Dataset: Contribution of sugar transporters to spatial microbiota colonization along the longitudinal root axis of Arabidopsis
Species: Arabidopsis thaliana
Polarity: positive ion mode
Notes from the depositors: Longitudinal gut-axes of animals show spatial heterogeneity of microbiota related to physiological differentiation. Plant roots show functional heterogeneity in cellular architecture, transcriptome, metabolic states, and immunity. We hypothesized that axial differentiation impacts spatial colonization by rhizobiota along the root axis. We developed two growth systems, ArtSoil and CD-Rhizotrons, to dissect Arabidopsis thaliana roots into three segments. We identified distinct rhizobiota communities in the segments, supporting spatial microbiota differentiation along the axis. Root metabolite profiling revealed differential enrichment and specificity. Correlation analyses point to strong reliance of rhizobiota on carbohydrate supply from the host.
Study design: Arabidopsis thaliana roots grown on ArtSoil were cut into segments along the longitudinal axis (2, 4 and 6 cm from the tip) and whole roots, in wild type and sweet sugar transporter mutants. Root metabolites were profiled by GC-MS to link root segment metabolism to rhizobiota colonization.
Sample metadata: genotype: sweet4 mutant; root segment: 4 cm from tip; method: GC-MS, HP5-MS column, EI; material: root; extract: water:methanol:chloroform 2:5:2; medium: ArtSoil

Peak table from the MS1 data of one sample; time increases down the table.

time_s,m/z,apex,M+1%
933,279.1,1.8e3,-
933,192.0,1.6e3,-
933,406.1,1.4e3,-
934,297.1,1.8e3,33
935,295.1,3.8e3,31
935,221.1,8.6e3,25
935,270.3,6.6e3,30
935,281.0,3.9e3,-
935,369.1,1.8e3,-
935,282.0,1.3e3,-
936,140.0,5.9e3,-
936,246.0,1.3e3,-
938,107.0,6.1e3,-
938,121.0,5.7e3,-
938,96.1,5.6e3,-
938,87.0,4.9e3,-
938,123.1,4.2e3,-
938,172.0,4.1e3,-
938,88.0,2.6e3,-
938,168.1,2.2e3,-
938,141.1,2.2e3,-
938,242.2,1.9e3,-
938,94.0,1.9e3,-
938,196.1,1.8e3,-
938,214.1,1.8e3,-
938,210.1,1.6e3,-
938,92.0,1.3e3,-
938,239.1,1.3e3,28
938,109.1,1.2e4,-
938,89.0,1.2e4,-
938,85.1,1.2e4,-
938,99.0,1.0e4,-
938,299.2,1.0e4,29
938,70.1,9.3e3,-
938,227.1,8.8e3,23
938,112.0,8.1e3,-
938,188.1,8.1e3,-
938,173.1,7.9e3,-
938,215.1,7.8e3,-
938,93.1,7.3e3,-
938,213.1,6.9e3,-
938,157.0,6.8e3,-
938,199.1,6.7e3,21
938,135.0,6.6e3,16
938,101.1,6.6e3,-
938,241.2,6.1e3,-
938,115.0,5.9e3,-
938,195.1,5.4e3,-
938,82.1,5.2e3,-
938,174.1,5.1e3,-
938,68.1,5.0e3,-
938,125.1,4.9e3,-
938,327.2,4.9e3,-
938,154.1,4.8e3,-
938,86.1,4.6e3,-
938,255.1,4.5e3,26
938,91.0,4.4e3,-
938,189.0,4.3e3,-
938,311.2,3.5e3,-
938,113.0,3.4e3,-
938,182.1,3.3e3,-
938,139.1,3.2e3,-
938,90.0,3.0e3,-
938,209.1,3.0e3,-
938,110.0,2.8e3,-
938,153.1,2.7e3,-
938,163.0,2.2e3,-
938,175.0,2.0e3,-
938,167.1,1.8e3,-
938,220.0,1.7e3,-
938,65.0,1.5e3,-
938,297.2,1.5e3,26
938,177.0,1.5e3,-
938,238.2,1.4e3,-
938,273.1,1.4e3,26
938,170.0,1.4e3,-
938,124.1,1.3e3,-
938,361.2,9.4e3,40
938,283.2,6.6e3,25
938,204.1,5.4e3,-
938,169.0,4.3e3,-
938,216.1,3.4e3,-
938,219.1,3.3e3,-
938,155.1,2.8e3,-
938,181.1,2.0e3,-
938,142.0,1.8e3,-
938,151.0,1.6e3,-
938,158.0,1.6e3,-
938,108.0,1.4e3,-
938,331.1,2.6e3,-
938,162.0,1.3e3,-
942,169.0,2.7e3,-
942,282.2,6.5e3,31
942,238.1,3.6e3,25
942,333.1,6.6e3,34
942,292.1,6.0e3,-
942,205.1,5.8e3,-
942,319.1,5.1e3,-
942,307.1,2.7e3,-
942,359.1,1.3e3,39
942,306.1,2.3e3,-
942,293.1,2.1e3,-
942,320.1,2.1e3,-
942,277.1,1.4e3,-
942,321.1,1.3e3,-
942,305.1,6.2e3,-
942,433.1,1.6e3,37
942,265.0,1.3e3,-
943,318.1,1.6e3,-
943,201.1,3.0e3,24
944,234.0,3.7e3,26
944,206.0,1.9e3,-
944,220.1,1.7e3,-
944,204.1,6.6e3,-
944,264.0,2.2e3,-
947,144.0,1.6e3,-
952,289.1,1.3e3,-
953,156.0,2.0e3,-
955,292.1,1.4e3,-
955,333.1,2.9e3,-
956,359.1,4.3e3,33
956,101.0,4.2e3,-
956,374.2,3.6e3,39
956,173.0,3.1e3,-
956,99.0,2.1e3,-
956,201.0,1.4e3,-
957,100.0,9.2e3,-
957,116.0,2.7e3,-
960,171.0,4.0e3,-
960,142.0,3.0e3,-
960,230.1,2.7e3,-
960,141.0,1.5e3,-
960,257.1,6.3e3,-
960,158.0,4.8e3,-
960,232.1,3.9e3,-
960,84.0,3.6e3,-
960,102.0,3.5e3,-
960,128.0,2.9e3,-
960,185.0,2.5e3,-
960,174.0,2.1e3,-
960,156.0,2.0e3,-
960,144.0,1.9e3,-
960,114.0,1.8e3,-
960,214.0,1.3e3,-
960,227.0,9.2e3,26
960,130.0,7.5e3,-
960,186.0,6.4e3,-
960,202.1,5.5e3,-
960,213.1,4.0e3,-
960,233.1,4.0e3,-
960,170.0,2.4e3,-
960,172.0,2.2e3,-
960,200.0,2.1e3,-
960,216.1,2.1e3,-
960,211.0,1.6e3,-
960,62.9,1.4e3,-
960,115.0,3.6e3,-
960,89.0,2.9e3,-
960,188.0,2.4e3,-
960,241.1,1.6e3,-
960,152.9,1.5e3,-
960,88.0,1.5e3,-
960,439.1,1.5e3,-
961,83.0,1.7e3,-
961,437.2,6.7e3,43
961,187.0,3.2e3,-
961,290.0,1.6e3,-
963,308.1,7.0e3,-
963,309.1,2.9e3,-
964,347.1,1.8e3,-
964,323.1,5.0e3,-
964,277.1,4.6e3,-
964,263.0,2.5e3,-
964,466.2,1.9e3,40
964,303.1,1.3e3,-
965,307.1,1.1e4,-
965,262.1,6.5e3,-
965,91.0,4.7e3,-
965,250.0,1.8e3,-
965,335.0,1.4e3,-
965,175.0,1.8e3,-
965,248.0,3.3e3,-
965,278.1,1.9e3,-
965,352.1,1.3e3,-
965,306.1,5.0e3,-
965,261.0,3.9e3,-
965,287.1,1.9e3,-
965,264.0,1.3e3,-
965,324.1,2.8e3,-
966,119.0,4.5e3,-
966,351.1,3.7e3,-
966,291.1,3.7e3,-
966,333.1,2.5e3,-
966,334.1,2.2e3,-
966,318.1,1.4e3,-
966,292.1,1.3e3,-
966,305.1,8.2e3,-
966,249.1,5.6e3,-
966,321.1,4.8e3,-
966,190.0,3.0e3,-
966,215.0,2.2e3,-
966,255.0,2.0e3,-
966,113.0,1.9e3,-
966,241.0,1.7e3,-
966,327.2,1.4e3,-
966,265.0,1.3e3,-
966,189.0,1.1e4,-
966,206.1,8.7e3,-
966,229.1,6.4e3,-
966,157.0,6.2e3,-
966,143.0,5.6e3,-
966,332.1,3.7e3,-
966,145.0,2.9e3,-
966,232.0,2.1e3,-
966,222.1,1.9e3,-
966,177.0,1.9e3,-
966,199.0,1.7e3,-
966,246.0,1.6e3,-
966,219.1,1.2e4,-
966,331.1,8.4e3,-
966,231.1,6.9e3,-
966,221.0,5.8e3,-
966,220.1,5.8e3,-
966,163.0,4.5e3,-
966,203.1,4.3e3,-
966,155.0,2.8e3,-
966,345.1,2.5e3,-
966,247.0,2.2e3,-
966,161.0,2.0e3,-
966,81.0,1.8e3,-
966,317.1,1.7e3,-
966,109.0,1.3e3,-
966,451.2,1.7e3,-
966,452.2,1.3e3,-
966,151.0,1.3e3,-
969,288.1,1.5e3,-
970,327.2,1.8e3,-
974,382.1,1.5e3,-
974,345.1,1.5e3,-
974,159.0,1.3e3,-
974,205.1,1.1e4,-
974,393.2,9.0e3,41
974,321.1,7.4e3,27
974,206.1,4.2e3,-
974,161.0,3.6e3,20
974,456.2,3.5e3,40
974,135.0,3.0e3,-
974,157.0,2.7e3,-
974,231.1,2.7e3,-
974,245.0,1.6e3,-
974,163.0,1.3e3,-
974,293.1,8.3e3,25
974,507.3,6.7e3,44
974,189.0,5.1e3,-
974,143.0,5.0e3,-
974,243.1,4.6e3,29
974,441.2,4.2e3,37
974,190.1,3.9e3,-
974,343.1,3.9e3,38
974,230.1,3.4e3,-
974,177.0,3.3e3,-
974,419.2,3.1e3,42
974,203.0,3.0e3,-
974,215.0,2.3e3,-
974,175.0,1.9e3,-
974,145.0,1.9e3,-
974,417.1,1.9e3,41
974,317.1,1.8e3,-
974,81.0,1.7e3,-
974,406.1,1.5e3,-
974,271.0,1.4e3,31
974,216.0,1.4e3,-
974,229.0,1.4e3,-
974,407.1,1.3e3,-
975,331.1,1.5e3,-
975,156.0,1.3e3,-
975,252.9,1.3e3,-
975,324.9,1.4e3,-
976,341.1,5.0e3,-
976,222.1,4.4e3,-
976,429.1,4.0e3,-
976,223.0,2.9e3,-
976,503.1,2.7e3,-
976,295.1,2.5e3,-
976,327.0,2.1e3,-
976,342.0,2.0e3,-
976,415.0,2.8e3,40
976,430.1,2.1e3,-
976,401.0,2.0e3,44
976,431.0,1.8e3,-
976,504.1,1.5e3,-
976,358.1,8.6e3,25
981,132.0,3.9e3,-
981,145.1,2.2e3,-
981,117.0,6.9e3,-
981,327.2,4.9e3,32
983,341.0,1.6e3,-
984,361.1,2.9e3,-
984,169.0,1.3e3,-
985,362.1,1.4e3,-
986,103.0,6.5e3,-
986,262.1,2.2e3,-
986,229.1,2.0e3,-
986,189.0,1.3e3,-
986,217.1,8.7e3,-
986,157.0,3.4e3,-
986,89.0,2.4e3,-
986,83.0,2.0e3,-
986,84.0,1.6e3,-
986,114.0,1.4e3,-
986,129.0,3.5e3,-
986,327.3,1.2e4,27
987,357.0,1.4e3,35
988,290.1,3.9e3,-
989,291.1,1.5e3,-
990,217.1,9.0e3,-
990,202.0,3.1e3,-
990,316.1,8.8e3,34
990,301.1,3.7e3,33
990,218.0,2.6e3,-
990,216.0,1.3e3,-
990,364.1,1.3e3,26
990,230.0,1.3e3,-
993,204.0,2.7e3,-
995,111.1,2.5e3,-
995,97.1,4.1e3,-
995,125.0,1.6e3,-
995,157.1,8.6e3,14
995,155.1,3.6e3,-
995,83.0,2.4e3,-
995,143.0,1.8e3,-
995,231.1,1.7e3,-
995,247.1,1.6e3,18
995,108.0,1.4e3,-
996,139.1,3.8e3,19
996,229.1,2.1e3,-
996,201.1,1.3e3,-
997,156.0,1.4e3,-
998,319.1,8.3e3,32
998,205.1,6.1e3,24
999,257.1,1.5e3,-
1001,221.1,5.7e3,-
1001,295.0,2.8e3,30
1001,222.0,1.7e3,-
1001,369.0,1.7e3,-
1001,143.0,2.2e3,-
1001,126.0,8.3e3,-
1001,155.0,5.4e3,-
1001,111.1,3.9e3,-
1001,201.1,2.1e3,-
1001,113.0,2.0e3,-
1001,247.1,1.9e3,24
1001,156.0,1.6e3,-
1002,157.1,1.2e4,12
1002,139.1,6.1e3,12
1002,97.1,4.9e3,-
1002,229.1,4.0e3,24
1002,125.0,1.9e3,-
1002,213.1,1.5e3,20
1002,128.0,1.3e3,-
1002,98.0,1.3e3,-
1002,83.1,3.8e3,-
1002,231.1,2.3e3,-
1002,215.1,1.9e3,-
1002,108.0,1.7e3,-
1002,255.1,1.3e3,-
1005,218.0,2.6e3,-
1007,221.1,2.3e3,-
1011,229.1,3.1e3,-
1011,157.1,8.7e3,17
1011,81.1,7.1e3,-
1011,97.0,4.8e3,-
1011,109.1,4.3e3,-
1011,155.0,4.2e3,-
1011,150.1,3.7e3,-
1011,68.0,3.2e3,-
1011,94.0,3.2e3,-
1011,111.0,2.7e3,-
1011,178.1,2.6e3,-
1011,201.1,1.4e3,-
1011,213.0,1.3e3,-
1011,179.0,1.3e3,-
1011,138.0,1.3e3,-
1012,337.2,8.4e3,29
1012,67.0,7.6e3,-
1012,96.0,6.3e3,-
1012,262.2,4.7e3,22
1012,83.0,4.3e3,-
1012,82.1,4.3e3,-
1012,139.0,3.0e3,-
1012,123.1,2.4e3,-
1012,220.1,1.9e3,-
1012,124.0,1.9e3,-
1012,164.1,1.6e3,-
1012,409.1,1.5e3,33
1012,231.1,1.4e3,-
1012,156.0,1.3e3,-
1012,247.1,1.3e3,27
1012,110.0,3.2e3,-
1012,137.0,1.7e3,-
